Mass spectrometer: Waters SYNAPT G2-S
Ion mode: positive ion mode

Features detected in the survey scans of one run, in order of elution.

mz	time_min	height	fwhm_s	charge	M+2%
293.172	9.49	6.8e2	120	-	-
371.257	9.49	6.6e2	20	-	-
157.084	9.49	6.4e2	44	-	-
236.168	9.49	6.4e2	84	-	-
138.055	9.49	6.1e2	28	-	-
407.277	9.49	5.0e2	28	-	-
488.871	9.49	4.9e2	36	-	-
375.255	9.49	4.8e2	41	-	-
285.132	9.49	4.4e2	68	-	-
191.105	9.49	4.0e2	77	-	-
201.111	9.49	3.8e2	36	-	-
235.130	9.49	3.8e2	63	-	-
329.195	9.49	3.6e2	158	-	-
253.141	9.49	3.4e2	28	-	-
104.071	9.49	3.4e2	104	-	-
325.199	9.49	3.1e2	83	-	-
195.123	9.49	3.1e2	31	-	-
190.135	9.49	3.0e2	28	-	-
192.137	9.49	3.0e2	48	-	-
151.087	9.49	2.7e2	60	-	-
130.159	9.49	2.6e2	70	-	-
229.069	9.49	2.6e2	28	-	-
237.110	9.49	2.4e2	64	-	-
160.097	9.49	2.3e2	31	-	-
172.113	9.49	2.2e2	16	-	-
214.253	9.49	2.1e2	115	-	-
261.110	9.54	1.8e3	277	-	-
256.264	9.54	1.4e3	20	-	-
166.085	9.54	1.2e3	80	-	-
575.413	9.54	1.2e3	20	-	-
339.249	9.54	9.9e2	24	-	-
345.238	9.54	9.4e2	23	-	-
207.111	9.54	8.7e2	100	-	-
239.089	9.54	8.3e2	229	-	-
317.136	9.54	7.0e2	56	-	-
109.077	9.54	6.0e2	44	-	-
270.977	9.54	5.2e2	64	-	-
231.122	9.54	4.3e2	92	-	-
149.083	9.54	3.8e2	64	-	-
207.098	9.54	3.4e2	51	-	-
410.856	9.54	2.6e2	44	-	-
180.113	9.54	2.4e2	92	-	-
236.998	9.54	2.2e2	20	-	-
430.913	9.60	1.4e3	116	-	-
123.092	9.60	1.3e3	254	-	-
201.074	9.60	1.2e3	254	-	-
105.954	9.60	7.0e2	75	-	-
320.864	9.60	6.9e2	92	-	-
125.071	9.60	4.9e2	119	-	-
335.256	9.60	4.1e2	44	-	-
285.128	9.60	3.8e2	23	-	-
425.291	9.60	3.6e2	20	-	-
267.156	9.60	2.9e2	47	-	-
179.119	9.60	2.9e2	44	-	-
171.063	9.60	2.8e2	123	-	-
275.162	9.60	2.5e2	64	-	-
349.183	9.60	2.2e2	33	-	-
203.066	9.60	1.6e2	47	-	-
325.234	9.68	4.5e2	49	-	-
185.889	9.68	4.1e2	80	-	-
287.148	9.68	3.8e2	51	-	-
232.897	9.68	3.8e2	80	-	-
241.177	9.68	3.5e2	103	-	-
299.111	9.68	3.3e2	126	-	-
291.156	9.68	3.0e2	70	-	-
145.105	9.68	2.3e2	67	-	-
190.108	9.68	1.5e2	39	-	-
250.178	9.74	8.0e2	64	-	-
353.266	9.74	8.0e2	16	-	-
383.278	9.74	7.7e2	33	-	-
266.173	9.74	6.3e2	12	-	-
136.049	9.74	5.6e2	100	-	-
193.132	9.74	4.6e2	122	-	-
273.132	9.74	3.8e2	36	-	-
161.019	9.74	3.1e2	31	-	-
180.102	9.74	2.1e2	64	-	-
336.837	9.74	1.9e2	69	-	-
152.107	9.74	1.8e2	23	-	-
127.088	9.74	1.8e2	36	-	-
174.128	9.82	9.9e2	163	-	-
242.926	9.82	9.7e2	95	-	-
378.900	9.82	5.6e2	52	-	-
255.121	9.82	5.3e2	88	-	-
163.098	9.82	5.3e2	43	-	-
150.103	9.82	4.3e2	164	-	-
245.135	9.82	3.9e2	24	-	-
277.140	9.82	3.7e2	32	-	-
167.081	9.82	3.3e2	107	-	-
200.238	9.82	2.7e2	150	-	-
456.836	9.82	2.6e2	148	-	-
167.118	9.82	2.5e2	91	-	-
259.167	9.82	2.4e2	28	-	-
514.875	9.82	2.4e2	28	-	-
362.926	9.87	1.7e3	103	-	-
545.398	9.87	1.0e3	16	-	-
702.865	9.87	4.4e2	47	-	-
259.116	9.87	4.2e2	108	-	-
446.886	9.87	3.7e2	64	-	-
177.114	9.87	2.9e2	155	-	-
150.091	9.87	2.6e2	99	-	-
263.127	9.87	2.1e2	24	-	-
168.112	9.87	1.6e2	28	-	-
469.327	9.87	1.5e2	31	-	-
261.131	9.95	1.2e3	277	-	-
352.898	9.95	9.9e2	55	-	-
243.121	9.95	9.8e2	107	-	-
218.109	9.95	9.5e2	56	-	-
331.210	9.95	7.9e2	64	-	-
566.888	9.95	7.3e2	92	-	-
128.954	9.95	5.4e2	112	-	-
262.114	9.95	5.1e2	36	-	-
164.119	9.95	4.4e2	72	-	-
221.163	9.95	4.1e2	52	-	-
843.750	9.95	3.2e2	64	-	-
289.126	9.95	3.2e2	75	-	-
259.094	9.95	3.0e2	35	-	-
163.123	9.95	2.6e2	55	-	-
556.859	9.95	2.6e2	52	-	-
447.902	9.95	2.6e2	70	-	-
422.882	9.95	2.5e2	122	-	-
141.066	9.95	2.0e2	40	-	-
385.234	10.01	1.5e3	20	-	-
441.298	10.01	1.1e3	56	-	-
466.316	10.01	9.4e2	16	-	-
465.317	10.01	9.1e2	16	-	-
249.184	10.01	7.5e2	20	-	-
745.597	10.01	7.3e2	20	-	-
844.746	10.01	6.0e2	15	-	-
176.119	10.01	5.6e2	55	-	-
235.131	10.01	4.3e2	127	-	-
771.612	10.01	3.0e2	43	-	-
307.151	10.01	2.6e2	98	-	-
152.082	10.01	2.5e2	39	-	-
389.249	10.01	2.5e2	36	-	-
265.178	10.01	2.3e2	28	-	-
399.248	10.01	2.1e2	39	-	-
801.696	10.01	1.5e2	31	-	-
280.094	10.01	1.5e2	34	-	-
237.170	10.01	1.4e2	31	-	-
213.146	10.06	1.0e3	202	-	-
249.148	10.06	4.1e2	41	-	-
227.126	10.06	4.1e2	92	-	-
375.215	10.06	3.8e2	80	-	-
298.242	10.06	3.5e2	16	-	-
277.106	10.06	3.0e2	107	-	-
151.098	10.06	2.7e2	64	-	-
165.048	10.06	2.2e2	122	-	-
308.206	10.06	2.2e2	67	-	-
179.064	10.14	1.1e3	269	-	-
271.188	10.14	8.8e2	130	-	-
336.132	10.14	3.7e2	39	-	-
313.164	10.14	2.7e2	59	-	-
182.190	10.14	1.9e2	39	-	-
192.174	10.14	1.8e2	67	-	-
291.190	10.14	1.4e2	24	-	-
471.366	10.20	1.9e3	20	-	-
339.288	10.20	9.1e2	16	-	-
301.162	10.20	8.2e2	88	-	-
106.951	10.20	6.0e2	72	-	-
130.066	10.20	4.4e2	44	-	-
359.206	10.20	3.9e2	21	-	-
201.113	10.20	2.5e2	28	-	-
592.810	10.20	2.0e2	23	-	-
243.084	10.20	1.8e2	39	-	-
163.100	10.28	4.3e2	55	-	-
232.896	10.28	4.1e2	63	-	-
294.938	10.28	3.2e2	99	-	-
139.087	10.28	2.8e2	80	-	-
277.176	10.28	2.6e2	52	-	-
181.135	10.28	1.4e2	39	-	-
343.133	10.33	9.1e2	23	-	-
349.270	10.33	7.3e2	24	-	-
329.229	10.33	2.9e2	55	-	-
166.134	10.33	1.7e2	34	-	-
182.058	10.33	1.6e2	20	-	-
317.121	10.41	5.1e2	126	-	-
332.331	10.41	4.0e2	102	-	-
201.109	10.41	3.8e2	104	-	-
263.125	10.41	2.7e2	55	-	-
329.209	10.41	2.1e2	36	-	-
692.831	10.41	1.7e2	20	-	-
227.956	10.41	1.6e2	36	-	-
303.143	10.41	1.4e2	28	-	-
267.122	10.41	1.2e2	24	-	-
379.114	10.47	5.1e2	28	-	-
151.123	10.47	3.5e2	178	-	-
211.095	10.47	2.0e2	71	-	-
342.869	10.47	1.8e2	70	-	-
284.294	10.47	1.8e2	28	-	-
307.221	10.47	1.1e2	28	-	-
259.151	10.53	3.9e2	158	-	-
284.331	10.53	1.4e2	20	-	-
429.239	10.60	8.8e2	32	1	-
133.077	10.60	2.9e2	83	-	-
329.190	10.60	2.2e2	36	-	-
273.133	10.60	2.1e2	23	-	-
184.112	10.60	1.9e2	28	-	-
174.082	10.66	1.0e3	234	-	-
553.382	10.66	7.7e2	11	-	-
158.097	10.66	7.7e2	142	-	-
216.126	10.66	5.3e2	60	-	-
140.070	10.66	4.6e2	60	-	-
179.118	10.66	2.8e2	78	-	-
293.135	10.66	2.6e2	88	-	-
138.092	10.66	2.4e2	95	-	-
253.141	10.66	2.2e2	86	-	-
187.095	10.74	6.5e2	83	-	-
230.139	10.74	5.3e2	28	-	-
134.072	10.74	3.6e2	78	-	-
361.147	10.74	3.5e2	166	-	-
120.082	10.74	2.5e2	60	-	-
151.098	10.74	2.1e2	23	-	-
241.106	10.74	1.9e2	48	-	-
279.156	10.74	1.8e2	102	-	-
624.847	10.79	3.3e2	55	-	-
165.103	10.79	3.0e2	98	-	-
302.078	10.79	2.1e2	67	-	-
217.081	10.79	1.9e2	39	-	-
304.301	10.79	1.7e2	36	-	-
152.107	10.79	1.4e2	44	-	-
190.112	10.79	1.4e2	63	-	-
107.967	10.87	6.0e2	51	-	-
305.209	10.87	1.9e2	36	-	-
242.846	10.87	1.6e2	15	-	-
582.402	10.93	8.3e2	24	-	-
420.885	10.93	6.3e2	39	-	-
247.164	10.93	3.8e2	39	-	-
692.836	10.93	2.6e2	28	-	-
447.903	10.93	2.4e2	23	-	-
269.208	10.93	2.4e2	47	-	-
180.065	10.93	1.8e2	28	-	-
291.230	10.93	1.5e2	20	-	-
166.121	10.93	1.5e2	47	-	-
457.271	10.99	1.3e3	23	1	-
241.178	10.99	3.2e2	145	-	-
498.903	10.99	3.0e2	63	-	-
436.858	10.99	3.0e2	91	-	-
191.129	10.99	2.6e2	127	-	-
234.894	10.99	1.9e2	86	-	-
760.818	10.99	1.5e2	31	-	-
361.243	11.06	2.9e2	51	-	-
682.804	11.06	1.9e2	24	-	-
429.322	11.06	1.8e2	20	-	-
153.065	11.06	1.8e2	34	-	-
356.282	11.06	1.2e2	36	-	-
249.146	11.12	3.5e2	63	-	-
220.109	11.12	3.4e2	67	-	-
232.899	11.12	2.8e2	23	-	-
231.118	11.12	2.2e2	39	-	-
150.092	11.12	2.1e2	63	-	-
624.852	11.12	1.7e2	39	-	-
770.853	11.12	1.7e2	28	-	-
138.055	11.12	1.5e2	31	-	-
259.095	11.20	2.9e2	52	-	-
134.097	11.20	1.9e2	98	-	-
335.220	11.25	3.1e2	28	-	-
413.325	11.25	2.2e2	55	-	-
130.159	11.25	1.7e2	36	-	-
243.085	11.25	1.5e2	47	-	-
154.097	11.25	1.2e2	42	-	-
345.187	11.25	1.2e2	32	-	-
493.350	11.33	2.0e3	20	-	-
187.127	11.33	7.5e2	118	-	-
313.235	11.33	3.8e2	39	-	-
811.748	11.33	3.0e2	60	-	-
175.124	11.33	2.3e2	51	-	-
259.918	11.33	1.8e2	39	-	-
524.824	11.33	1.5e2	36	-	-
311.125	11.33	1.4e2	31	-	-
248.169	11.33	1.4e2	39	-	-
160.087	11.33	1.1e2	28	-	-
455.312	11.39	4.4e2	28	-	-
237.109	11.39	2.3e2	83	-	-
175.098	11.39	2.1e2	153	-	-
122.072	11.39	1.8e2	31	-	-
175.084	11.39	1.7e2	20	-	-
102.128	11.39	1.7e2	68	-	-
456.839	11.39	1.6e2	39	-	-
271.150	11.45	6.9e2	91	-	-
259.113	11.45	3.6e2	32	-	-
354.289	11.45	3.1e2	36	-	-
367.149	11.45	2.7e2	28	-	-
269.136	11.45	2.3e2	102	-	-
399.306	11.45	1.8e2	24	-	-
624.843	11.45	1.7e2	32	-	-
291.193	11.45	1.7e2	32	-	-
255.154	11.45	1.5e2	52	-	-
202.135	11.45	1.4e2	44	-	-
493.121	11.52	4.0e2	42	-	-
556.857	11.52	3.2e2	47	-	-
373.120	11.52	3.1e2	51	-	-
350.252	11.52	2.7e2	79	-	-
343.175	11.52	2.6e2	44	-	-
425.135	11.58	5.9e2	28	-	-
249.149	11.58	1.9e2	24	-	-
311.927	11.58	1.6e2	24	-	-
123.100	11.58	1.6e2	28	-	-
261.147	11.66	4.6e2	31	-	-
272.155	11.66	3.0e2	55	-	-
379.919	11.66	2.5e2	28	-	-
429.317	11.66	2.2e2	47	-	-
184.980	11.66	2.0e2	60	-	-
421.239	11.66	1.9e2	36	-	-
299.219	11.66	1.3e2	28	-	-
177.141	11.66	1.2e2	28	-	-
684.200	11.71	1.9e3	16	1	34
706.133	11.71	5.3e2	20	-	-
705.129	11.71	4.9e2	20	-	-
771.605	11.71	4.6e2	28	-	-
690.156	11.71	3.0e2	11	-	-
801.691	11.71	2.6e2	32	-	-
289.178	11.71	2.2e2	44	-	-
689.158	11.71	2.2e2	20	-	-
344.865	11.71	1.8e2	24	-	-
163.087	11.71	1.6e2	28	-	-
159.101	11.71	1.5e2	39	-	-
172.101	11.71	1.2e2	31	-	-
469.328	11.79	9.5e2	20	1	-
247.167	11.79	5.0e2	190	-	-
368.871	11.79	3.0e2	98	-	-
843.750	11.79	2.8e2	102	-	-
103.076	11.79	2.6e2	75	-	-
277.141	11.79	2.5e2	47	-	-
304.299	11.79	2.4e2	31	-	-
165.139	11.79	2.4e2	122	-	-
236.170	11.79	2.4e2	32	-	-
206.190	11.79	2.3e2	67	-	-
153.102	11.79	2.2e2	51	-	-
180.102	11.79	2.1e2	79	-	-
566.883	11.79	1.8e2	24	-	-
252.122	11.79	1.8e2	44	-	-
168.113	11.79	1.7e2	36	-	-
313.215	11.79	1.7e2	59	-	-
172.153	11.79	1.7e2	87	-	-
355.152	11.85	5.5e2	20	-	-
366.139	11.85	5.3e2	161	-	-
162.103	11.85	5.2e2	78	-	-
164.107	11.85	2.6e2	102	-	-
221.088	11.85	2.4e2	23	-	-
104.072	11.85	1.9e2	75	-	-
214.253	11.85	1.4e2	31	-	-
352.901	11.91	4.9e2	24	-	-
369.298	11.91	2.8e2	11	-	-
191.127	11.91	2.6e2	91	-	-
190.134	11.91	2.3e2	28	-	-
258.140	11.91	1.9e2	16	-	-
478.842	11.91	1.5e2	75	-	-
245.100	11.98	8.6e2	178	-	-
758.218	11.98	4.0e2	36	-	-
669.465	11.98	3.1e2	31	-	-
829.719	11.98	2.6e2	36	-	-
779.152	11.98	2.5e2	24	-	-
190.097	11.98	2.3e2	99	-	-
194.129	11.98	2.2e2	48	-	-
189.050	12.04	3.2e2	23	-	-
760.226	12.04	2.8e2	32	-	-
259.915	12.04	2.8e2	47	-	-
309.167	12.04	2.3e2	91	-	-
684.206	12.04	2.0e2	31	-	-
294.174	12.04	1.9e2	52	-	-
204.114	12.04	1.7e2	20	-	-
245.078	12.04	1.5e2	24	-	-
302.166	12.04	1.3e2	31	-	-
249.110	12.04	1.2e2	39	-	-
164.120	12.12	3.4e2	60	-	-
373.221	12.12	2.9e2	47	-	-
206.894	12.12	2.0e2	32	-	-
138.103	12.17	1.0e3	241	-	-
201.112	12.17	4.0e2	31	-	-
283.225	12.17	3.6e2	55	-	-
175.132	12.17	3.0e2	153	-	-
194.120	12.17	2.7e2	36	-	-
269.208	12.17	2.2e2	83	-	-
229.069	12.17	2.2e2	20	-	-
138.055	12.17	1.6e2	75	-	-
341.196	12.17	1.0e2	31	-	-
137.108	12.25	9.5e2	47	-	-
327.250	12.25	3.6e2	44	-	-
226.159	12.25	3.4e2	39	-	-
338.107	12.25	3.3e2	39	-	-
307.190	12.25	3.0e2	28	-	-
221.116	12.25	2.7e2	34	-	-
225.110	12.25	2.5e2	31	-	-
214.115	12.25	2.3e2	39	-	-
312.259	12.25	2.1e2	20	-	-
258.137	12.25	2.1e2	52	-	-
190.160	12.25	1.7e2	50	-	-
301.105	12.25	1.5e2	36	-	-
641.835	12.25	1.4e2	55	-	-
245.136	12.31	3.8e2	20	-	-
343.171	12.31	3.4e2	79	-	-
146.982	12.31	2.8e2	31	-	-
126.077	12.31	2.6e2	52	-	-
273.132	12.31	2.2e2	67	-	-
241.107	12.31	1.9e2	71	-	-
371.202	12.31	1.1e2	44	-	-
467.205	12.37	1.3e3	15	-	-
140.069	12.37	2.0e2	67	-	-
148.112	12.37	1.5e2	44	-	-
159.102	12.37	1.4e2	24	-	-
